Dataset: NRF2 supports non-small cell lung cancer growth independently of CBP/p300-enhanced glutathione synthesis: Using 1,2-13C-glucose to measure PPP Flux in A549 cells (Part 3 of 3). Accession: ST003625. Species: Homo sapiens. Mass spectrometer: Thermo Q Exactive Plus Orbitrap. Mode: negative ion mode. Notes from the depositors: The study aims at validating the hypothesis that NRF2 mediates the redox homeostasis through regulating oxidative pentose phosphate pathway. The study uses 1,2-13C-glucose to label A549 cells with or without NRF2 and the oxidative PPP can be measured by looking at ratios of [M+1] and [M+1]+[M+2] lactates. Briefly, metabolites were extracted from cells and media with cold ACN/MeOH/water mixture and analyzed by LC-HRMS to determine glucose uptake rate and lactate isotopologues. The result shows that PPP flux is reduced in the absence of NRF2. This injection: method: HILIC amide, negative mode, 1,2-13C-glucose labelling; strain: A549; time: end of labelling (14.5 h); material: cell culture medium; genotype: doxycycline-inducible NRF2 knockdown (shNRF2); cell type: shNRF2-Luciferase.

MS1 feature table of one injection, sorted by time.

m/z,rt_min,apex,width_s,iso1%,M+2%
264.996,2.91,6.9e4,16,-,-
116.971,2.91,1.4e5,3,-,-
249.020,2.91,1.1e5,9,-,-
92.033,2.93,3.1e5,8,-,-
125.899,2.93,1.4e5,2,-,-
215.128,2.93,1.2e5,3,-,-
218.103,2.93,5.4e5,3,11,-
281.099,2.94,2.1e5,2,-,-
183.015,2.95,2.7e5,2,-,-
89.026,2.95,1.3e5,7,-,-
248.850,2.95,9.8e4,4,-,-
289.102,2.96,7.1e5,2,12,-
145.049,2.96,2.3e5,4,-,-
333.091,2.97,3.0e5,2,20,-
116.933,2.97,2.1e5,3,-,-
125.899,2.97,1.5e5,4,-,-
157.011,2.97,7.9e4,2,-,-
298.060,2.97,7.6e4,12,-,-
307.112,2.98,3.8e5,3,17,-
125.899,2.99,1.4e5,7,-,-
160.910,3.01,1.5e6,52,-,-
134.046,3.02,1.7e5,33,-,-
114.064,3.02,1.1e5,2,-,-
159.058,3.03,5.0e5,2,-,-
157.051,3.03,2.4e5,2,-,-
156.048,3.03,1.8e5,2,-,-
154.041,3.03,8.0e4,2,-,-
158.054,3.03,1.1e5,2,-,-
99.019,3.04,8.3e4,18,-,-
144.065,3.06,1.4e5,3,-,-
117.927,3.06,7.7e5,24,-,-
125.899,3.07,1.5e5,8,-,-
116.971,3.07,9.5e4,6,-,-
112.014,3.07,1.3e5,16,-,-
141.070,3.07,7.8e4,7,-,-
142.974,3.08,1.5e5,20,-,-
190.883,3.08,1.4e5,50,-,-
148.905,3.08,9.8e4,18,-,-
137.034,3.08,2.3e5,4,-,-
121.040,3.09,2.1e5,4,-,-
217.011,3.09,1.3e5,20,-,-
341.084,3.09,9.6e4,3,-,-
243.062,3.09,1.8e5,3,-,-
110.035,3.09,1.5e5,69,-,-
102.018,3.09,1.1e5,3,-,-
116.933,3.10,2.2e5,5,-,-
192.883,3.10,1.2e5,19,-,-
248.850,3.10,1.4e5,1,-,-
140.985,3.11,3.5e5,34,-,-
88.003,3.11,1.8e5,3,-,-
201.113,3.11,1.6e5,2,-,-
95.980,3.11,8.6e4,8,-,-
130.086,3.12,3.1e5,1,-,-
151.060,3.12,1.2e5,3,-,-
92.033,3.12,9.5e4,4,-,-
60.019,3.12,1.9e5,2,-,-
116.971,3.12,8.2e4,2,-,-
164.071,3.13,7.3e5,6,11,-
146.045,3.13,1.4e5,2,-,-
165.005,3.13,8.3e4,2,-,-
128.034,3.14,1.9e5,3,-,-
139.025,3.14,1.4e5,2,-,-
171.065,3.14,3.9e5,3,14,-
200.986,3.14,1.0e5,2,-,-
127.075,3.14,8.5e4,4,-,-
96.968,3.15,1.2e5,8,-,-
283.078,3.15,9.5e4,3,-,-
187.097,3.16,1.6e5,7,-,-
141.091,3.16,7.2e4,11,-,-
248.851,3.16,6.9e4,1,-,-
117.927,3.16,7.4e5,4,-,-
62.984,3.16,1.2e5,4,-,-
127.025,3.17,7.9e4,3,-,-
173.045,3.17,1.4e5,4,-,-
116.971,3.17,1.1e5,3,-,-
212.090,3.18,1.6e5,4,-,-
200.056,3.18,1.3e5,2,-,-
112.954,3.19,2.5e5,49,-,-
199.037,3.19,2.2e5,3,-,-
176.842,3.19,7.6e4,12,-,-
141.010,3.19,6.9e4,3,-,-
193.013,3.20,8.1e4,4,-,-
125.899,3.21,2.1e5,3,-,-
87.019,3.22,8.8e4,8,-,-
117.927,3.22,8.4e5,3,-,-
135.970,3.22,6.3e5,40,-,-
201.534,3.23,1.4e5,3,-,-
302.000,3.23,8.4e4,2,-,-
210.038,3.23,7.3e4,2,-,-
146.907,3.23,2.1e5,25,-,-
404.077,3.23,2.0e5,2,30,-
213.012,3.23,7.2e4,2,-,-
125.899,3.24,1.7e5,3,-,-
187.009,3.24,1.2e5,12,-,-
141.010,3.24,7.3e4,3,-,-
130.991,3.25,4.2e5,6,-,-
217.011,3.25,1.4e5,4,-,-
148.905,3.25,8.9e4,21,-,-
248.846,3.26,2.3e5,21,-,-
183.138,3.26,1.1e5,4,-,-
116.933,3.26,2.8e5,12,-,-
131.090,3.26,2.5e5,11,-,-
113.023,3.26,2.0e5,8,-,-
143.034,3.26,1.0e5,8,-,-
288.076,3.26,8.3e4,11,-,-
179.055,3.27,4.8e5,6,-,-
115.075,3.28,2.0e5,58,-,-
249.102,3.28,2.0e5,2,-,-
141.071,3.28,8.4e4,3,-,-
217.108,3.28,7.5e4,7,-,-
121.040,3.28,3.0e5,7,-,-
125.899,3.28,1.8e5,3,-,-
161.044,3.28,1.4e5,5,-,-
141.021,3.28,8.4e4,2,-,-
203.990,3.28,7.6e4,11,-,-
131.034,3.29,8.2e5,3,7,-
124.983,3.29,1.0e5,15,-,-
211.931,3.29,7.0e4,11,-,-
117.927,3.30,7.9e5,3,-,-
141.021,3.30,1.0e5,4,-,-
119.024,3.30,7.2e4,11,-,-
171.065,3.31,4.1e5,6,-,-
217.011,3.31,1.6e5,3,-,-
200.986,3.31,1.0e5,2,-,-
315.928,3.31,1.0e5,8,-,-
360.977,3.31,7.3e4,23,-,-
125.899,3.31,1.6e5,2,-,-
127.075,3.31,1.3e5,4,-,-
103.002,3.31,1.1e5,5,-,-
89.940,3.31,9.0e4,17,-,-
116.971,3.32,8.6e4,2,-,-
313.931,3.32,7.9e5,40,-,-
195.905,3.32,3.8e5,40,-,-
118.932,3.32,9.1e4,30,-,-
142.050,3.32,8.0e4,5,-,-
115.039,3.33,5.4e5,48,-,-
116.933,3.33,1.8e5,1,-,-
391.908,3.33,9.9e4,16,42,-
121.039,3.34,4.4e5,3,-,-
249.098,3.34,2.0e5,4,-,-
141.069,3.34,9.2e4,5,-,-
449.063,3.34,8.9e4,5,-,-
125.899,3.35,1.8e5,5,-,-
224.027,3.35,1.4e5,9,-,-
141.010,3.35,9.4e4,6,-,-
297.243,3.35,7.5e4,30,-,-
170.990,3.35,1.5e5,2,-,-
169.876,3.36,3.6e5,47,-,-
314.930,3.36,2.2e5,30,-,-
95.951,3.36,2.6e5,56,-,-
295.920,3.36,1.0e5,3,-,-
346.260,3.36,7.2e4,8,-,-
217.009,3.37,9.4e4,4,-,-
216.994,3.37,8.3e4,15,-,-
237.950,3.37,1.5e5,20,-,-
141.010,3.37,1.1e5,4,-,-
187.097,3.38,6.2e5,3,-,-
312.023,3.38,9.7e4,10,-,-
408.569,3.38,6.9e4,3,-,-
121.040,3.39,6.9e5,3,-,-
433.068,3.39,3.5e5,9,28,-
60.019,3.39,2.4e5,1,-,-
249.102,3.39,1.9e5,2,-,-
60.031,3.39,1.5e5,2,-,-
116.034,3.39,1.1e5,10,-,-
200.022,3.39,9.8e4,35,-,-
359.015,3.39,7.4e4,12,-,-
196.903,3.40,1.3e5,5,-,-
216.531,3.40,1.0e5,8,-,-
292.891,3.40,7.0e4,13,-,-
169.877,3.40,3.7e5,24,-,-
159.938,3.40,1.8e5,31,-,-
273.883,3.40,1.2e5,24,-,-
233.978,3.40,7.2e4,13,-,-
408.067,3.41,8.7e4,5,-,-
274.880,3.41,7.0e4,11,-,-
117.927,3.41,8.7e5,21,-,-
272.883,3.41,4.4e5,36,-,-
60.019,3.41,2.1e5,1,-,-
60.001,3.41,1.7e5,5,-,-
217.011,3.41,1.6e5,8,-,-
237.091,3.41,9.8e4,3,-,-
148.043,3.42,1.7e5,5,-,-
184.009,3.42,2.0e5,20,-,-
219.977,3.42,8.0e4,12,-,-
116.933,3.43,2.7e5,10,-,-
116.971,3.43,8.8e4,2,-,-
122.043,3.43,6.9e4,10,-,-
123.901,3.43,5.9e5,34,-,-
311.020,3.43,5.2e5,11,-,-
62.002,3.44,1.9e5,4,-,-
141.069,3.44,9.7e4,2,-,-
124.006,3.44,2.3e5,3,-,-
147.962,3.44,8.6e4,7,-,-
216.899,3.44,8.6e4,17,-,-
216.030,3.45,2.9e5,9,-,-
156.943,3.45,1.2e5,34,-,-
148.969,3.45,9.5e4,14,-,-
116.971,3.45,9.1e4,2,-,-
140.962,3.46,1.6e5,8,-,-
162.939,3.46,1.0e5,8,-,-
155.946,3.46,7.5e4,4,-,-
218.006,3.47,9.9e5,67,-,-
60.019,3.47,2.4e5,2,-,-
310.902,3.47,1.1e5,9,-,-
284.990,3.47,1.6e5,28,-,-
249.102,3.47,1.6e5,3,-,-
125.899,3.48,2.2e5,9,-,-
217.105,3.48,9.1e4,11,-,-
115.030,3.48,8.9e5,1,-,-
347.545,3.48,9.0e4,11,-,-
201.025,3.48,1.4e6,68,12,-
91.030,3.48,1.0e6,2,4,-
374.992,3.48,3.8e5,33,-,-
125.899,3.49,2.2e5,3,-,-
180.087,3.49,7.0e4,7,-,-
145.086,3.49,6.9e4,19,-,-
181.070,3.50,3.9e5,5,-,-
75.007,3.50,2.8e5,38,-,-
141.010,3.50,1.5e5,9,-,-
271.094,3.50,8.9e4,7,-,-
223.080,3.50,8.1e4,3,-,-
158.938,3.50,1.2e6,61,-,-
87.007,3.50,2.9e5,9,-,-
219.044,3.50,1.3e5,4,-,-
217.030,3.51,2.2e5,5,-,-
216.899,3.51,8.5e4,12,-,-
218.042,3.52,4.3e5,6,-,-
220.995,3.52,3.4e5,65,-,-
128.034,3.52,2.1e5,9,-,-
217.048,3.52,1.5e5,4,-,-
244.068,3.52,1.2e5,4,-,-
244.066,3.52,9.5e4,4,-,-
120.037,3.53,2.3e5,8,-,-
111.019,3.53,1.2e5,16,-,-
216.035,3.53,8.1e4,6,-,-
116.070,3.53,9.1e5,6,8,-
125.899,3.53,1.9e5,1,-,-
141.010,3.53,1.7e5,4,-,-
124.990,3.53,1.1e5,5,-,-
322.036,3.54,7.7e4,4,-,-
117.018,3.54,8.3e5,11,-,-
242.051,3.54,7.1e5,7,11,-
224.068,3.54,3.1e5,5,-,-
227.068,3.54,2.3e5,6,-,-
189.050,3.54,1.7e5,2,-,-
152.045,3.54,7.8e4,4,-,-
87.035,3.55,1.2e5,3,-,-
72.016,3.55,9.7e4,5,-,-
179.539,3.55,9.6e4,1,-,-
241.084,3.55,1.4e6,6,8,-
101.023,3.55,9.1e5,6,-,-
73.019,3.55,6.9e5,6,-,-
103.030,3.55,4.4e5,6,-,-
113.023,3.55,2.2e5,7,-,-
174.992,3.55,2.0e5,56,-,-
97.019,3.55,1.6e5,4,-,-
127.030,3.55,1.2e5,4,-,-
395.049,3.55,9.0e4,3,-,-
103.955,3.55,8.2e4,8,-,-
163.051,3.56,1.6e6,5,5,-
145.041,3.56,9.4e5,6,-,-
71.013,3.56,7.3e5,6,-,-
215.032,3.56,6.5e5,6,-,-
179.055,3.56,6.5e5,5,7,-
114.055,3.56,6.4e5,4,-,-
133.041,3.56,2.7e5,6,-,-
125.899,3.56,2.3e5,1,-,-
63.991,3.56,2.2e5,11,-,-
371.119,3.56,2.0e5,2,-,-
86.032,3.56,1.8e5,6,-,-
114.026,3.56,1.6e5,6,-,-
105.018,3.56,1.3e5,13,-,-
150.048,3.56,1.3e5,4,-,-
169.873,3.56,1.3e5,22,-,-
151.051,3.56,1.2e5,6,-,-
240.100,3.56,9.7e4,4,-,-
143.034,3.56,1.4e5,3,-,-
85.028,3.56,1.2e5,12,-,-
116.042,3.56,1.2e5,8,-,-
255.063,3.56,7.7e4,5,-,-
280.988,3.56,2.2e5,7,-,-
72.992,3.56,1.7e5,8,-,-
132.037,3.56,1.7e5,3,-,-
171.873,3.56,1.6e5,50,-,-
161.045,3.56,1.5e5,5,-,-
102.026,3.56,1.4e5,4,-,-
223.073,3.56,1.3e5,3,-,-
92.042,3.56,1.1e5,7,-,-
239.077,3.56,1.1e5,5,-,-
93.048,3.56,1.1e5,7,-,-
263.985,3.56,7.0e4,5,-,-
249.095,3.57,1.4e6,7,9,4
142.019,3.57,1.2e6,12,-,-
94.979,3.57,6.5e5,71,-,-
124.065,3.57,3.2e5,6,-,-
141.070,3.57,2.1e5,8,-,-
327.057,3.57,1.8e5,8,-,-
347.043,3.57,1.6e5,6,-,-
117.048,3.57,1.5e5,6,-,-
85.998,3.57,1.4e5,37,-,-
185.093,3.57,1.3e5,6,-,-
221.070,3.57,1.2e5,7,-,-
167.082,3.57,1.1e5,6,-,-
222.076,3.57,1.1e6,6,-,-
186.099,3.57,8.0e5,6,7,-
224.073,3.57,3.6e5,7,-,-
246.121,3.57,2.3e5,6,-,-
248.089,3.57,1.7e5,3,-,-
61.025,3.57,9.9e4,5,-,-
141.029,3.57,7.0e4,10,-,-
125.899,3.58,2.0e5,2,-,-
112.998,3.58,7.3e4,11,-,-
199.987,3.58,6.8e4,17,-,-
201.534,3.58,3.5e5,5,-,-
116.933,3.58,2.6e5,2,-,-
95.980,3.58,7.9e4,6,-,-
216.994,3.58,7.8e4,4,-,-
155.070,3.59,8.2e4,32,-,-
224.023,3.59,7.0e4,4,-,-
140.961,3.59,2.2e5,3,-,-
114.018,3.59,1.2e5,15,-,-
179.539,3.59,1.2e5,4,-,-
294.982,3.59,8.6e4,7,-,-
157.544,3.59,7.5e4,6,-,-
248.846,3.60,2.1e5,12,-,-
122.023,3.60,8.7e4,3,-,-
209.004,3.60,8.3e4,9,-,-
404.077,3.60,3.3e5,4,24,-
173.081,3.60,2.2e5,6,-,-
202.036,3.60,1.3e5,5,-,-
391.908,3.60,9.6e4,12,-,-
152.999,3.61,8.5e4,3,-,-
144.065,3.61,6.8e4,5,-,-
171.065,3.61,6.2e5,4,-,-
125.899,3.61,2.3e5,2,-,-
148.969,3.61,1.1e5,2,-,-
286.912,3.62,1.2e5,13,-,-
116.933,3.62,2.5e5,3,-,-
134.864,3.62,1.1e5,6,-,-
147.962,3.62,8.0e4,14,-,-
172.069,3.62,7.8e4,3,-,-
342.062,3.63,5.5e5,6,17,-
140.962,3.63,2.3e5,2,-,-
125.899,3.63,2.1e5,2,-,-
141.010,3.63,2.0e5,8,-,-
314.930,3.63,2.0e5,21,-,-
232.924,3.64,3.8e5,20,-,-
432.084,3.64,1.5e5,23,-,-
213.149,3.64,1.3e5,78,-,-
167.877,3.64,4.7e5,120,-,-
128.003,3.64,1.3e5,9,-,-
291.007,3.64,6.8e4,20,-,-
170.045,3.65,8.2e4,8,-,-
118.926,3.65,2.7e5,63,-,-
122.023,3.65,1.0e5,2,-,-
434.051,3.65,7.9e4,6,-,-
121.040,3.66,1.3e5,4,-,-
141.010,3.66,2.1e5,7,-,-
119.946,3.66,1.7e5,15,-,-
193.013,3.66,7.1e4,16,-,-
121.028,3.67,7.3e5,10,-,-
141.070,3.67,2.2e5,6,-,-
148.969,3.67,1.5e5,13,-,-
122.023,3.67,1.1e5,2,-,-
355.566,3.67,6.9e4,8,-,-
363.057,3.68,1.4e5,4,-,-
192.883,3.68,9.2e4,8,-,-
446.099,3.68,7.6e4,7,-,-
217.013,3.68,6.9e4,4,-,-
122.974,3.68,6.8e4,4,-,-
249.100,3.68,2.0e5,12,-,-
216.994,3.68,8.0e4,3,-,-
115.002,3.69,2.3e5,75,-,-
284.056,3.69,1.8e5,5,-,-
346.551,3.69,8.5e4,13,-,-
141.007,3.69,8.3e4,3,-,-
300.009,3.69,1.1e5,8,-,-
101.980,3.69,9.4e4,7,-,-
234.921,3.69,7.3e4,10,-,-
295.920,3.69,6.9e4,18,-,-
248.843,3.69,1.3e5,3,-,-
162.939,3.69,7.9e4,7,-,-
125.899,3.70,2.0e5,4,-,-
448.079,3.70,1.1e5,3,-,-
95.979,3.70,9.3e4,4,-,-
124.983,3.70,8.6e4,20,-,-
363.558,3.70,7.8e4,4,-,-
116.933,3.70,2.8e5,11,-,-
203.022,3.70,2.1e5,53,-,-
218.998,3.70,1.2e5,26,-,-
309.052,3.70,8.0e4,4,-,-
117.018,3.71,9.4e5,1,-,-
141.010,3.71,2.3e5,4,-,-
217.011,3.71,1.6e5,8,-,-
292.946,3.71,1.6e5,11,-,-
456.995,3.71,1.1e5,21,-,-
350.860,3.71,8.0e4,4,-,-
189.050,3.71,2.8e5,5,-,-
415.075,3.71,1.1e5,6,83,-
